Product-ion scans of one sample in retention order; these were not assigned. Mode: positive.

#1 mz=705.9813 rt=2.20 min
Peak m/z,RA
540.000,7
582.041,6
602.018,22
622.029,7
644.013,100
645.014,8
646.008,5
705.983,57

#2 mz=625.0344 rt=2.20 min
Peak m/z,RA
331.954,1
393.971,2
413.976,1
415.973,1
455.987,2
475.994,2
477.989,4
540.006,11
541.008,1
558.017,4
622.029,100
623.032,18

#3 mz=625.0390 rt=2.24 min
Peak m/z,RA
331.955,1
393.971,2
413.977,2
415.973,2
455.988,2
475.993,2
477.990,4
540.006,11
541.010,1
558.016,3
622.029,100
623.031,18

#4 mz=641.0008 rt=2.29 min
Peak m/z,RA
287.946,17
538.015,25
602.022,100
622.035,18

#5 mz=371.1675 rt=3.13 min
Peak m/z,RA
101.043,5
104.981,4
105.033,5
113.041,15
142.998,22
151.985,4
161.008,6
163.024,11
174.970,6
247.934,5
288.981,4
369.154,4
371.167,100

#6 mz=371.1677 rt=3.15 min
Peak m/z,RA
100.972,6
105.032,5
113.044,6
143.002,8
151.983,5
163.026,9
174.969,4
203.051,5
207.062,4
251.146,4
297.985,4
311.948,4
313.950,7
316.939,5
336.951,5
355.954,8
369.157,5
371.167,100

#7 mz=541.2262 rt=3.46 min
Peak m/z,RA
120.081,5
183.147,3
243.136,3
263.100,5
317.083,3
367.137,7
376.128,4
411.166,4
432.988,3
539.209,3
541.226,100

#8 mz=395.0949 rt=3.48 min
Peak m/z,RA
105.030,2
120.082,2
143.117,2
145.043,2
177.055,2
185.167,2
205.027,2
219.062,12
220.069,2
261.071,2
393.211,100
395.096,55

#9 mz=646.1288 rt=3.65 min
Peak m/z,RA
127.039,3
185.042,10
303.050,20
304.054,5
324.024,6
325.033,13
340.997,5
359.008,5
377.018,9
395.029,8
403.048,4
465.103,4
487.085,100
488.088,16
503.050,13
504.053,2
521.061,10
522.064,2

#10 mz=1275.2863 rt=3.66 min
Peak m/z,RA
303.050,6
465.103,11
466.106,3
484.077,1
487.086,5
488.087,1
565.103,2
565.604,1
646.128,7
646.631,4
647.133,2
649.138,100
650.141,29
651.143,7
652.147,1
967.146,2
1129.199,2
1130.203,1

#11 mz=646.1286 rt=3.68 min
Peak m/z,RA
85.028,3
185.042,7
287.056,11
303.051,13
324.024,6
325.033,13
340.997,5
359.011,3
377.018,9
395.030,7
471.090,12
487.085,100
488.089,15
503.050,10
504.052,3
521.060,7
622.031,4
644.008,4

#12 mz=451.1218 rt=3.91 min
Peak m/z,RA
86.095,3
105.069,3
136.063,3
137.061,3
195.074,3
227.052,4
255.052,3
287.055,100
288.061,17
289.068,3
407.130,6
409.145,7
434.157,3
449.183,6
451.119,18

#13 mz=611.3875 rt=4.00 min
Peak m/z,RA
86.097,6
97.028,6
169.049,5
175.118,5
214.071,5
227.137,9
255.147,8
271.059,100
272.065,26
272.178,9
273.068,5
273.180,5
287.055,13
303.054,8
340.225,6
435.194,9
609.154,5
611.388,57

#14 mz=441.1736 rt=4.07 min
Peak m/z,RA
86.096,5
116.069,3
183.148,2
185.165,5
193.121,3
203.054,5
213.160,6
227.052,2
245.060,11
289.053,100
290.055,9
291.058,2
355.170,2
397.183,9
398.190,3
439.186,3
439.234,3
441.173,41

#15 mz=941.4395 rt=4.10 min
Peak m/z,RA
174.060,19
187.109,33
212.101,10
226.119,13
303.101,56
339.166,13
340.162,21
357.177,17
388.190,8
412.220,100
413.223,14
416.185,53
530.227,39
531.232,8
684.301,19
685.304,9
755.336,24
756.341,10

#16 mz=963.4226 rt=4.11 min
Peak m/z,RA
555.090,7
622.034,4
661.326,4
803.141,4
963.417,100

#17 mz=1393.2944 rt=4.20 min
Peak m/z,RA
271.058,12
272.065,3
303.050,57
304.054,7
305.053,2
433.114,7
434.118,2
455.091,2
456.109,1
465.103,100
466.107,21
467.106,6
487.084,9
773.123,1
935.145,3
936.152,1
967.152,6
968.152,2

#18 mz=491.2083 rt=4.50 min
Peak m/z,RA
73.012,13
149.047,24
202.053,8
203.053,13
219.023,8
257.060,12
287.054,100
288.060,10
289.055,9
309.044,14
315.177,92
316.181,14
319.084,9
327.053,32
328.057,9
333.070,11
345.063,17
491.207,18

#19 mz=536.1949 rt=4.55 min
Peak m/z,RA
121.064,10
144.008,7
147.045,9
201.039,33
202.046,8
203.053,43
224.106,8
238.123,89
239.126,16
266.115,10
271.061,16
284.129,100
285.130,19
287.054,16
357.201,82
358.213,26
359.219,52
423.238,12

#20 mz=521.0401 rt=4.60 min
Peak m/z,RA
137.096,10
151.013,4
169.029,5
185.009,6
216.980,25
237.035,6
251.053,4
270.014,9
271.060,100
272.066,10
273.070,6
289.054,9
343.030,25
344.032,7
431.026,53
432.034,17
433.032,8
519.268,5

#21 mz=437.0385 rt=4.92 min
Peak m/z,RA
98.976,5
111.995,32
127.938,5
152.027,4
153.034,9
182.990,7
183.998,6
185.007,100
186.008,15
187.001,9
201.000,10
203.015,7
259.023,5
268.980,4
273.006,14
274.008,4
347.023,33
348.031,3

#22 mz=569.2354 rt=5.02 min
Peak m/z,RA
111.042,8
159.115,6
161.132,7
210.968,8
216.981,10
234.989,28
248.967,6
271.244,9
277.001,100
278.005,7
279.042,7
333.006,15
334.018,13
337.017,12
343.177,10
363.091,8
365.111,7
407.022,12

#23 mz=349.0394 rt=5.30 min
Peak m/z,RA
111.996,100
113.001,19
114.009,6
149.014,6
182.989,8
185.006,43
187.005,8
187.026,8
200.999,7
204.973,7
251.092,8
257.008,6
269.112,6
333.171,6

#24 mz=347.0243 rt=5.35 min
Peak m/z,RA
111.995,78
136.999,4
151.018,5
152.026,5
153.034,17
185.006,100
187.002,7
203.018,10
229.920,5
257.010,20

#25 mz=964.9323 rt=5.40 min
Peak m/z,RA
152.027,7
185.007,97
186.010,9
203.020,5
257.010,12
347.027,100
348.026,17
349.015,9

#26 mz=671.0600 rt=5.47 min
Peak m/z,RA
111.996,6
113.040,4
185.007,84
186.008,15
186.999,9
203.015,11
257.009,11
347.024,100
348.028,13
349.019,17
602.023,4
622.025,4
623.033,5

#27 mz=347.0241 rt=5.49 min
Peak m/z,RA
111.995,72
112.999,4
113.991,2
137.045,2
152.027,4
153.035,8
169.029,3
185.007,100
186.008,5
187.003,9
203.016,7
257.010,16
258.014,2
347.025,4

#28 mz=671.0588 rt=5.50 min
Peak m/z,RA
111.997,7
113.004,1
152.025,2
153.034,2
169.030,2
185.006,100
186.009,8
187.003,5
203.017,10
241.034,2
257.010,23
258.017,5
259.005,3
287.059,2
347.024,83
348.025,11
349.023,13
350.024,3

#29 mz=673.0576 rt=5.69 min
Peak m/z,RA
111.994,13
144.974,3
169.030,5
185.006,100
185.042,4
186.007,10
186.999,6
203.018,6
257.008,32
258.020,9
271.058,6
293.041,11
347.024,71
348.029,11
349.017,10
455.096,70
456.101,16
671.171,31

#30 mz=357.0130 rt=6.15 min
Peak m/z,RA
73.012,4
97.014,4
97.064,9
98.017,4
99.025,4
101.042,5
103.976,19
104.984,8
112.034,17
113.041,100
114.046,14
116.983,5
129.037,24
130.044,6
142.999,10
144.007,9
188.917,5

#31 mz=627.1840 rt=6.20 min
Peak m/z,RA
131.050,3
173.098,3
271.060,5
293.043,31
294.043,4
333.956,4
357.132,6
457.991,4
478.000,5
479.996,4
541.007,5
542.013,10
543.008,3
622.021,4
623.037,6
624.034,100
625.038,18
627.184,94

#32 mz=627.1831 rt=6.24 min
Peak m/z,RA
287.054,36
288.058,9
289.941,2
291.937,2
351.965,2
393.970,2
413.972,2
457.994,2
478.003,3
479.996,2
541.002,3
542.009,7
560.014,4
622.027,3
623.032,6
624.033,100
625.037,14
627.185,8

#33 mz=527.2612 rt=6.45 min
Peak m/z,RA
324.892,2
375.142,100
376.147,21
377.152,4
525.282,2
527.260,49

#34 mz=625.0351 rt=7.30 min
Peak m/z,RA
331.955,1
393.971,3
413.977,1
415.972,1
455.989,2
475.994,2
477.989,4
540.006,11
541.009,2
558.017,4
622.029,100
623.031,18

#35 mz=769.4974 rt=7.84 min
Peak m/z,RA
124.997,4
184.073,35
195.004,100
575.507,8
577.515,5
597.480,10
598.491,5
601.515,6
631.556,5
769.508,19

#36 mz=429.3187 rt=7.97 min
Peak m/z,RA
147.081,4
162.946,6
311.294,21
312.298,7
429.318,100

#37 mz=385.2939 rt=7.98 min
Peak m/z,RA
123.040,3
324.329,13
385.292,100

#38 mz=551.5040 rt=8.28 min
Peak m/z,RA
278.906,46
298.348,41
509.280,85
510.284,44
551.504,100

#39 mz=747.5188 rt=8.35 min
Peak m/z,RA
95.085,11
123.116,6
125.002,7
184.073,47
195.003,100
239.237,19
306.283,8
313.276,20
337.275,7
551.511,12
552.506,6
573.488,6
575.504,95
576.505,41
577.519,96
578.521,30
579.532,8
745.499,21

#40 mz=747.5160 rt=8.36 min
Peak m/z,RA
83.086,5
95.086,13
109.102,7
123.118,10
184.072,35
195.003,84
239.240,7
265.256,11
313.278,8
551.503,12
552.506,11
575.504,97
576.503,33
577.518,100
578.526,28
579.522,5
603.538,7
745.496,16

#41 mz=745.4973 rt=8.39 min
Peak m/z,RA
109.099,6
149.134,5
184.073,49
195.004,85
239.237,13
240.243,10
263.243,8
313.278,7
337.272,10
489.261,7
551.497,8
575.505,100
576.507,35
577.516,47
578.524,12
603.525,5
605.085,7
745.502,17

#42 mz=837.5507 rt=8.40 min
Peak m/z,RA
86.095,8
146.981,14
184.073,26
226.951,7
265.252,8
313.275,9
575.504,59
576.504,31
577.519,100
578.522,55
651.524,9
652.539,8
652.597,31
653.604,23
776.593,30
777.593,20
782.559,12
835.666,23

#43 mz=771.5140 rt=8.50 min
Peak m/z,RA
184.074,33
185.074,3
195.003,100
196.008,5
198.975,3
335.254,2
575.503,7
577.519,10
597.484,4
599.496,5
600.504,3
601.523,7
602.525,3
603.525,2
631.566,6
768.481,5
769.496,13
771.508,12

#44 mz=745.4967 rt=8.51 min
Peak m/z,RA
95.085,12
109.103,7
121.099,8
184.073,62
195.003,100
196.006,10
239.237,10
263.236,9
313.276,17
337.271,13
551.516,10
552.501,10
575.501,76
576.510,43
577.518,53
578.521,24
605.553,9
745.495,27

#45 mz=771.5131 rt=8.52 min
Peak m/z,RA
95.086,3
176.992,6
184.073,34
185.078,4
195.003,100
196.004,3
198.974,5
575.503,8
576.512,4
577.518,11
578.520,3
597.479,5
599.502,5
601.517,7
631.563,3
769.497,8
769.564,2
771.509,18

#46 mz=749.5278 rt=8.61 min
Peak m/z,RA
71.088,5
81.069,5
83.084,5
95.085,11
123.118,5
184.073,36
195.004,34
239.238,15
313.275,9
337.273,4
551.501,5
575.503,86
576.510,36
577.520,100
578.522,46
579.528,6
746.498,10
747.508,6

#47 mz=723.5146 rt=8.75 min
Peak m/z,RA
95.088,5
98.983,4
109.100,7
239.238,7
313.275,12
551.503,100
552.506,37
553.517,5
624.501,4
721.472,4
721.514,4

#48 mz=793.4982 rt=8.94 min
Peak m/z,RA
125.000,3
135.117,5
146.981,6
184.073,100
185.077,20
186.077,10
195.003,25
198.974,37
216.982,4
599.493,3
605.552,31
606.550,15
607.553,8
723.495,5
782.574,6
789.616,4
791.484,24
793.501,38

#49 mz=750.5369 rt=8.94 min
Peak m/z,RA
81.070,3
95.086,9
109.100,4
121.103,5
135.118,3
184.073,23
185.077,6
195.005,10
239.235,10
265.251,6
313.275,9
314.279,3
339.289,8
575.502,43
576.505,19
577.518,100
578.522,39
579.523,10

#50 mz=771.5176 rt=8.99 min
Peak m/z,RA
95.088,3
184.073,40
195.003,100
196.006,3
239.238,3
575.505,6
576.507,2
577.520,11
578.523,5
597.485,3
599.499,7
601.516,5
602.522,4
631.566,6
632.582,2
768.487,3
769.496,6
771.514,16

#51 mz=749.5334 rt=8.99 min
Peak m/z,RA
95.087,5
109.101,9
123.119,5
137.131,4
184.074,30
185.074,4
195.003,30
239.235,8
263.236,5
265.253,7
313.273,9
339.294,5
575.503,55
576.506,22
577.520,100
578.524,44
579.527,6
746.500,6

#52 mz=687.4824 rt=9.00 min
Peak m/z,RA
184.074,4
295.153,4
335.219,13
391.243,11
392.251,3
549.489,4
576.503,3
685.472,11
687.481,100

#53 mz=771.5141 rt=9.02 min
Peak m/z,RA
125.001,3
176.990,3
184.073,35
195.003,100
196.008,3
489.259,3
575.505,7
576.505,3
577.519,12
578.525,5
597.484,3
599.505,5
600.502,3
601.517,6
631.564,6
768.488,3
769.494,10
771.513,14

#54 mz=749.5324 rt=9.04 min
Peak m/z,RA
81.069,4
95.084,6
109.101,5
123.116,4
184.073,38
195.002,30
239.236,8
265.253,4
313.277,8
337.275,4
339.285,4
552.504,10
575.501,61
576.508,20
577.518,100
578.523,47
579.526,11
746.494,8

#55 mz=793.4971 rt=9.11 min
Peak m/z,RA
146.982,9
184.073,100
185.076,17
186.076,14
195.005,12
198.974,23
489.262,2
601.516,4
603.528,3
605.551,26
606.551,9
607.554,4
723.481,3
782.567,4
783.583,3
791.472,14
791.575,2
793.497,32

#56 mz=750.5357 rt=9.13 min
Peak m/z,RA
83.086,4
95.084,10
109.102,6
123.116,5
135.115,3
184.073,37
185.079,4
195.003,7
239.236,12
265.253,8
313.274,9
337.276,3
339.288,6
575.501,28
576.505,13
577.519,100
578.523,35
579.525,9

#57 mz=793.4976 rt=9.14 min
Peak m/z,RA
104.108,3
146.983,8
184.073,100
185.077,16
186.078,7
195.004,13
198.975,16
511.247,3
515.273,3
599.494,3
605.552,27
606.558,7
607.552,3
723.498,3
782.566,3
783.584,4
791.479,21
793.495,29

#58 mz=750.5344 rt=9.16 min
Peak m/z,RA
83.085,3
95.085,6
109.100,5
121.102,3
135.117,4
184.073,28
185.075,4
195.003,7
239.237,13
265.252,7
313.277,7
337.273,3
339.292,7
575.503,31
576.503,15
577.519,100
578.521,36
579.528,7

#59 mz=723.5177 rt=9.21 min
Peak m/z,RA
81.070,4
85.100,6
95.083,8
97.103,4
109.101,4
151.147,4
184.074,14
221.229,5
239.238,11
240.245,4
313.277,10
551.503,100
552.508,58
553.519,10
624.505,4
721.494,8

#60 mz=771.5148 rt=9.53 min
Peak m/z,RA
123.116,2
124.999,2
176.991,2
184.073,64
195.003,100
196.006,4
198.973,2
575.501,3
577.518,10
578.521,6
599.504,6
600.507,2
601.515,4
631.564,8
632.570,3
768.480,2
769.497,5
771.514,18

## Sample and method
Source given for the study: food metagenome
Instrument: maXis
Extract: ethanol
Material: food and beverage
Method: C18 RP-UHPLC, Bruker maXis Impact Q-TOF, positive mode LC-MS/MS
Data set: Global Foodomics dataset 3500
Repository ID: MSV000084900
